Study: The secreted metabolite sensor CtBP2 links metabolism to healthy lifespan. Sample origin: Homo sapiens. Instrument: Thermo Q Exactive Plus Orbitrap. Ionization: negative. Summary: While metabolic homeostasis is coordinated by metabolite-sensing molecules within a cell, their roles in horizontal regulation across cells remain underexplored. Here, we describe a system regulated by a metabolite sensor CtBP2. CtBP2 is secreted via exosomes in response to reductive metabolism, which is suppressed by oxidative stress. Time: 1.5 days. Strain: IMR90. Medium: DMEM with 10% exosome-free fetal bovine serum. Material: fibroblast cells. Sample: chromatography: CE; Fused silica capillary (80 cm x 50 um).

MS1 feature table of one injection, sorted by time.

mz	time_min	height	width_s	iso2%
307.151	4.15	5.8e3	3	-
94.981	4.16	3.9e4	8	-
96.968	4.17	5.1e3	4	-
75.562	4.21	1.8e4	9	-
334.879	4.21	1.7e4	28	-
108.996	4.21	3.8e4	6	-
144.992	4.22	4.9e3	34	-
98.974	4.24	6.6e3	6	-
434.239	4.25	3.6e4	2	-
141.017	4.25	1.5e4	37	-
76.970	4.27	1.8e4	4	-
280.983	4.27	5.0e3	79	-
684.830	4.27	4.8e3	20	-
236.903	4.28	1.3e4	37	-
325.184	4.28	8.7e3	58	-
98.974	4.28	6.4e3	4	-
254.913	4.28	6.4e3	49	-
527.209	4.30	2.1e4	2	-
467.188	4.30	1.9e4	2	-
565.165	4.30	1.7e4	2	-
663.142	4.30	7.7e3	2	-
108.996	4.31	3.7e4	2	-
174.947	4.33	4.1e4	29	-
390.900	4.35	6.5e4	29	-
94.981	4.35	4.4e4	20	-
586.854	4.35	1.7e4	21	-
432.856	4.35	1.1e4	20	-
510.859	4.35	8.3e3	29	-
610.799	4.36	2.9e4	20	-
194.946	4.37	2.5e5	84	-
292.923	4.37	1.3e5	54	-
512.822	4.37	2.3e4	28	-
76.970	4.38	1.7e4	10	-
216.135	4.38	1.5e4	2	-
682.040	4.39	1.2e4	137	-
414.845	4.39	8.1e3	20	-
158.925	4.40	1.0e4	55	-
196.951	4.41	5.4e3	11	-
352.890	4.42	6.7e3	36	-
98.974	4.42	6.6e3	7	-
608.835	4.42	6.0e3	21	-
488.877	4.43	3.2e4	28	-
380.167	4.45	9.7e3	3	-
76.970	4.47	1.6e4	3	-
394.183	4.48	1.3e4	2	-
492.160	4.48	6.0e3	2	-
134.047	4.49	5.6e4	3	-
356.103	4.49	4.0e4	3	-
593.083	4.49	2.5e4	3	-
394.059	4.49	2.4e4	3	-
397.130	4.49	1.8e4	3	-
691.060	4.49	1.4e4	3	-
296.082	4.49	1.3e4	3	-
789.037	4.49	9.9e3	3	-
495.106	4.49	8.6e3	3	-
887.015	4.49	6.5e3	3	-
108.996	4.50	3.6e4	2	-
556.235	4.51	1.7e4	3	-
244.166	4.51	7.4e3	3	-
654.212	4.51	6.7e3	3	-
258.182	4.52	1.2e4	3	-
286.188	4.53	1.1e4	3	-
272.173	4.53	5.1e3	2	-
232.130	4.53	5.2e3	2	-
94.981	4.54	4.6e4	4	-
108.996	4.55	3.8e4	7	-
176.936	4.55	3.6e4	31	-
76.970	4.55	1.7e4	4	-
255.233	4.56	2.6e4	60	-
75.562	4.56	1.9e4	18	-
283.264	4.59	1.8e4	82	-
256.236	4.59	4.9e3	17	-
598.282	4.60	5.0e3	3	-
438.174	4.64	2.4e4	2	-
71.910	4.64	1.5e4	3	-
312.141	4.65	6.6e4	3	-
620.253	4.65	4.4e4	2	-
498.195	4.65	4.2e4	2	-
90.789	4.65	3.7e4	3	-
71.013	4.65	2.3e4	3	-
180.681	4.65	1.8e4	3	-
89.024	4.66	3.3e4	2	-
503.178	4.66	2.9e4	3	-
763.383	4.66	1.4e4	3	-
181.077	4.67	1.1e5	6	-
181.065	4.67	8.0e4	4	-
184.079	4.67	4.1e4	3	-
270.083	4.68	3.4e5	2	-
316.088	4.68	7.4e4	4	-
377.130	4.68	7.2e4	3	-
473.115	4.68	2.4e4	3	-
145.014	4.69	3.3e5	3	-
113.024	4.69	3.3e5	3	-
161.009	4.69	3.3e5	3	-
146.993	4.69	3.1e5	3	-
115.004	4.69	3.0e5	3	-
130.998	4.69	2.9e5	4	-
325.114	4.69	2.8e5	3	-
99.009	4.69	2.8e5	3	-
143.035	4.69	2.8e5	3	-
147.030	4.69	2.7e5	4	-
129.019	4.69	2.7e5	3	-
357.103	4.69	2.6e5	4	-
157.014	4.69	2.6e5	3	-
131.035	4.69	2.5e5	3	-
193.035	4.69	2.4e5	3	-
71.014	4.69	2.3e5	3	-
85.029	4.69	2.3e5	3	-
239.077	4.69	2.3e5	5	-
205.035	4.69	2.2e5	4	-
115.040	4.69	2.2e5	3	-
173.009	4.69	2.2e5	3	-
89.024	4.69	2.2e5	3	-
191.019	4.69	2.1e5	3	-
141.019	4.69	2.1e5	3	-
223.082	4.69	2.1e5	3	-
145.050	4.69	2.0e5	3	-
72.993	4.69	1.9e5	7	-
339.093	4.69	1.9e5	3	-
189.040	4.69	1.9e5	3	-
323.098	4.69	1.7e5	3	-
221.066	4.69	1.7e5	3	-
187.025	4.69	1.7e5	3	-
233.030	4.69	1.7e5	3	-
283.067	4.69	1.7e5	4	-
221.030	4.69	1.6e5	3	-
219.014	4.69	1.6e5	3	-
203.019	4.69	1.6e5	3	-
235.046	4.69	1.5e5	4	-
154.998	4.69	1.5e5	2	-
73.029	4.69	1.5e5	3	-
267.072	4.69	1.5e5	3	-
125.024	4.69	1.5e5	3	-
265.056	4.69	1.4e5	4	-
219.051	4.69	1.4e5	3	-
127.004	4.69	1.4e5	2	-
189.004	4.69	1.4e5	4	-
217.035	4.69	1.4e5	3	-
355.088	4.69	1.4e5	4	-
207.014	4.69	1.4e5	4	-
231.014	4.69	1.3e5	3	-
127.040	4.69	1.3e5	3	-
177.004	4.69	1.3e5	4	-
251.041	4.69	1.3e5	3	-
142.998	4.69	1.3e5	3	-
329.109	4.69	1.3e5	3	-
353.072	4.69	1.3e5	4	-
199.025	4.69	1.3e5	2	-
327.129	4.69	1.2e5	3	-
337.077	4.69	1.2e5	3	-
179.019	4.69	1.2e5	3	-
249.025	4.69	1.2e5	4	-
305.051	4.69	1.2e5	3	-
249.061	4.69	1.2e5	3	-
263.041	4.69	1.2e5	4	-
279.036	4.69	1.1e5	3	-
261.025	4.69	1.1e5	3	-
158.993	4.69	1.1e5	2	-
215.020	4.69	1.1e5	3	-
277.056	4.69	1.1e5	4	-
323.062	4.69	1.1e5	4	-
247.046	4.69	1.1e5	3	-
97.029	4.69	1.1e5	3	-
83.014	4.69	1.1e5	3	-
277.020	4.69	1.1e5	4	-
111.009	4.69	1.1e5	3	-
169.014	4.69	1.1e5	3	-
291.036	4.69	1.0e5	4	-
173.045	4.69	1.0e5	3	-
235.009	4.69	1.0e5	3	-
245.030	4.69	1.0e5	4	-
201.040	4.69	9.9e4	3	-
185.009	4.69	9.8e4	3	-
171.030	4.69	9.8e4	3	-
170.993	4.69	9.8e4	2	-
341.072	4.69	9.7e4	3	-
203.056	4.69	9.7e4	3	-
183.030	4.69	9.7e4	2	-
99.045	4.69	9.6e4	4	-
311.062	4.69	9.6e4	3	-
321.082	4.69	9.2e4	3	-
339.056	4.69	9.2e4	4	-
167.035	4.69	9.1e4	2	-
273.025	4.69	9.1e4	3	-
275.041	4.69	9.1e4	4	-
153.019	4.69	9.0e4	4	-
201.004	4.69	8.8e4	4	-
265.020	4.69	8.7e4	4	-
139.004	4.69	8.4e4	4	-
109.029	4.69	8.2e4	3	-
267.036	4.69	8.2e4	4	-
371.083	4.69	8.1e4	4	-
279.072	4.69	8.1e4	3	-
237.025	4.69	7.9e4	4	-
293.015	4.69	7.9e4	4	-
247.009	4.69	7.9e4	3	-
289.056	4.69	7.8e4	3	-
335.062	4.69	7.7e4	3	-
289.020	4.69	7.6e4	3	-
291.072	4.69	7.5e4	3	-
